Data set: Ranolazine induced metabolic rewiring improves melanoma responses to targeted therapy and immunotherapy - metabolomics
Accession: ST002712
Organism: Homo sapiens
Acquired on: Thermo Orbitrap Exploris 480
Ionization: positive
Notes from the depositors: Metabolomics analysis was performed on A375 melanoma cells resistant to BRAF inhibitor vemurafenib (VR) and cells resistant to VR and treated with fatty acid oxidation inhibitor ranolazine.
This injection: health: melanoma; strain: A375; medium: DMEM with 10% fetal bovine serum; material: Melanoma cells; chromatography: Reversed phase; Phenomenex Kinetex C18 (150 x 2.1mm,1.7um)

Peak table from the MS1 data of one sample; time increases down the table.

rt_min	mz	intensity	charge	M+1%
3.88	185.023	1.4e5	-	-
3.88	261.888	1.3e5	-	-
3.88	94.502	1.1e5	-	-
3.88	783.573	9.5e4	-	-
3.88	292.886	8.9e4	-	-
3.88	138.495	1.6e5	-	-
3.88	176.952	1.3e5	-	-
3.88	102.509	1.3e5	-	-
3.88	536.166	9.8e4	-	-
3.88	173.957	9.5e4	-	-
3.88	130.492	9.3e4	-	-
3.88	215.983	8.1e4	-	-
3.88	217.034	8.0e4	-	-
3.88	101.012	8.0e4	-	-
3.89	131.930	4.1e5	-	-
3.89	213.983	3.4e5	-	-
3.89	170.961	1.6e5	-	-
3.89	133.927	1.3e5	-	-
3.89	308.858	9.1e4	-	-
3.89	98.016	8.3e4	-	-
3.89	176.954	6.8e4	-	-
3.89	113.518	7.0e4	-	-
3.90	218.984	1.2e5	-	-
3.90	105.043	5.7e4	-	-
3.90	199.975	2.4e5	-	-
3.90	184.003	2.4e5	-	-
3.90	201.976	2.2e5	-	-
3.90	203.971	1.0e5	-	-
3.90	299.110	6.5e4	-	-
3.90	169.002	5.0e4	-	-
3.90	385.346	4.8e4	-	-
3.90	383.204	4.2e4	-	-
3.91	149.988	7.2e5	-	-
3.91	132.004	2.1e5	-	-
3.91	85.076	1.5e5	-	-
3.91	140.951	1.4e5	-	-
3.91	171.006	6.2e4	-	-
3.91	166.004	5.7e4	-	-
3.91	194.118	4.2e4	-	-
3.91	168.999	1.5e5	-	-
3.91	150.988	1.0e5	-	-
3.91	120.526	8.5e4	-	-
3.92	137.037	2.4e5	-	-
3.92	166.991	9.2e4	-	-
3.92	108.962	9.2e4	-	-
3.92	283.227	4.5e4	-	-
3.92	96.011	1.8e5	-	-
3.92	163.133	4.9e4	-	-
3.93	115.527	1.0e5	-	-
3.94	102.128	7.8e4	-	-
3.94	162.076	5.5e4	-	-
3.94	90.977	4.6e4	-	-
3.94	193.989	7.6e4	-	-
3.94	124.978	6.0e4	-	-
3.94	179.063	5.9e4	-	-
3.94	238.463	5.7e4	-	-
3.94	83.086	4.9e4	-	-
3.95	172.991	9.8e4	-	-
3.95	132.035	7.2e4	-	-
3.95	117.524	6.9e4	-	-
3.95	442.192	4.4e4	-	-
3.95	209.154	4.1e4	-	-
3.96	181.996	1.1e5	-	-
3.96	286.997	7.1e4	-	-
3.96	130.540	5.4e4	-	-
3.96	125.530	2.4e5	-	-
3.96	127.972	1.2e5	-	-
3.96	298.246	4.3e4	-	-
3.96	231.971	4.1e4	-	-
3.97	247.943	1.3e5	-	-
3.97	193.504	7.8e4	-	-
3.97	403.249	5.3e4	-	-
3.97	105.016	2.6e5	-	-
3.97	171.034	1.4e5	-	-
3.97	307.511	1.3e5	-	-
3.97	155.003	7.4e4	-	-
3.97	508.934	5.0e4	-	-
3.97	117.066	4.6e4	-	-
3.97	199.029	6.7e5	-	-
3.97	159.006	1.5e5	-	-
3.97	577.967	9.8e4	-	-
3.97	383.204	5.0e4	-	-
3.98	74.060	2.9e5	-	-
3.98	417.549	1.3e5	2	38
3.98	114.017	8.4e4	-	-
3.98	163.046	4.2e4	-	-
3.99	125.964	8.9e4	-	-
3.99	549.960	7.5e4	-	-
3.99	185.115	4.1e4	-	-
3.99	176.013	3.9e5	-	-
3.99	112.520	1.7e5	-	-
3.99	161.050	1.7e5	-	-
3.99	106.992	6.7e4	-	-
3.99	163.018	5.6e4	-	-
3.99	179.064	5.0e4	-	-
3.99	325.921	4.9e4	-	-
3.99	124.978	4.4e4	-	-
4.00	89.509	6.4e4	-	-
4.00	359.149	1.2e5	-	-
4.00	403.249	5.3e4	-	-
4.00	91.009	5.3e4	-	-
4.01	99.512	7.8e5	-	-
4.01	148.019	2.0e5	-	-
4.01	175.018	6.0e4	-	-
4.01	396.544	5.3e4	-	-
4.01	119.025	4.3e4	-	-
4.01	81.070	4.2e4	-	-
4.01	204.045	6.6e4	-	-
4.01	112.520	1.1e5	-	-
4.01	250.612	4.3e4	-	-
4.02	200.033	4.9e4	-	-
4.02	549.972	7.1e4	-	-
4.02	179.991	5.2e4	-	-
4.03	74.033	5.2e4	-	-
4.03	211.169	4.6e4	-	-
4.04	84.056	4.8e4	-	-
4.04	99.512	6.7e5	-	-
4.04	194.118	4.8e4	-	-
4.05	89.509	4.8e4	-	-
4.05	103.032	4.9e4	-	-
4.05	143.959	4.4e4	-	-
4.07	227.408	1.3e5	-	-
4.07	112.520	8.9e4	-	-
4.08	403.219	4.3e4	-	-
4.09	321.987	1.6e5	-	-
4.09	138.480	5.6e4	-	-
4.10	94.546	1.3e5	-	-
4.13	113.517	7.6e4	-	-
4.13	381.131	4.6e4	-	-
4.13	111.530	4.4e4	-	-
4.13	110.023	4.3e4	-	-
4.13	94.003	5.4e4	-	-
4.13	145.986	4.3e4	-	-
4.15	171.102	4.3e4	-	-
4.15	403.219	4.6e4	-	-
4.16	301.474	2.1e5	-	-
4.16	114.017	4.2e4	-	-
4.17	311.222	4.3e4	-	-
4.17	578.914	1.0e5	-	-
4.17	114.517	4.1e4	-	-
4.19	171.101	4.2e4	-	-
4.20	93.004	1.2e5	-	-
4.22	172.097	4.7e4	-	-
4.24	227.410	9.4e4	-	-
4.24	403.219	4.7e4	-	-
4.24	102.010	4.7e4	-	-
4.26	84.028	4.2e4	-	-
4.27	171.102	5.2e4	-	-
4.29	99.014	1.7e5	-	-
4.32	99.014	1.6e5	-	-
4.32	85.076	9.5e4	-	-
4.34	94.045	5.7e5	-	-
4.35	99.014	1.7e5	-	-
4.35	98.014	4.3e4	-	-
4.36	171.102	5.7e4	-	-
4.37	174.112	4.1e4	-	-
4.38	227.410	8.6e4	-	-
4.40	185.117	4.5e4	-	-
4.43	99.014	1.4e5	-	-
4.45	185.117	4.3e4	-	-
4.47	110.522	1.2e5	-	-
4.47	171.101	5.0e4	-	-
4.49	99.014	1.3e5	-	-
4.51	110.522	1.1e5	-	-
4.52	185.117	4.1e4	-	-
4.55	90.008	1.1e5	-	-
4.55	88.023	5.8e4	-	-
4.56	99.014	1.1e5	-	-
4.56	185.117	4.6e4	-	-
4.58	99.014	1.1e5	-	-
4.58	110.522	7.7e4	-	-
4.58	88.023	5.7e4	-	-
4.60	90.008	1.1e5	-	-
4.61	88.023	5.2e4	-	-
4.61	99.014	1.3e5	-	-
4.62	185.117	5.4e4	-	-
4.64	99.014	1.2e5	-	-
4.65	185.117	4.2e4	-	-
4.65	88.023	6.4e4	-	-
4.67	90.008	1.3e5	-	-
4.68	403.218	5.0e4	-	-
4.69	90.008	1.1e5	-	-
4.71	110.522	7.1e4	-	-
4.73	171.102	6.2e4	-	-
4.73	159.102	4.2e4	-	-
4.74	110.522	5.1e4	-	-
4.75	88.023	7.2e4	-	-
4.76	113.528	4.4e4	-	-
4.76	99.014	1.2e5	-	-
4.78	185.092	4.1e4	-	-
4.78	88.023	6.0e4	-	-
4.80	99.014	1.0e5	-	-
4.80	90.008	9.0e4	-	-
4.81	110.522	5.0e4	-	-
4.82	90.008	7.7e4	-	-
4.83	99.014	9.4e4	-	-
4.83	185.117	4.5e4	-	-
4.84	90.008	9.9e4	-	-
4.86	88.023	7.0e4	-	-
4.87	99.014	1.0e5	-	-
4.87	90.008	1.0e5	-	-
4.88	88.023	6.8e4	-	-
4.92	88.023	7.2e4	-	-
4.92	185.117	4.4e4	-	-
4.93	148.953	4.1e4	-	-
4.94	90.008	9.5e4	-	-
4.95	99.014	9.3e4	-	-
4.96	88.023	7.5e4	-	-
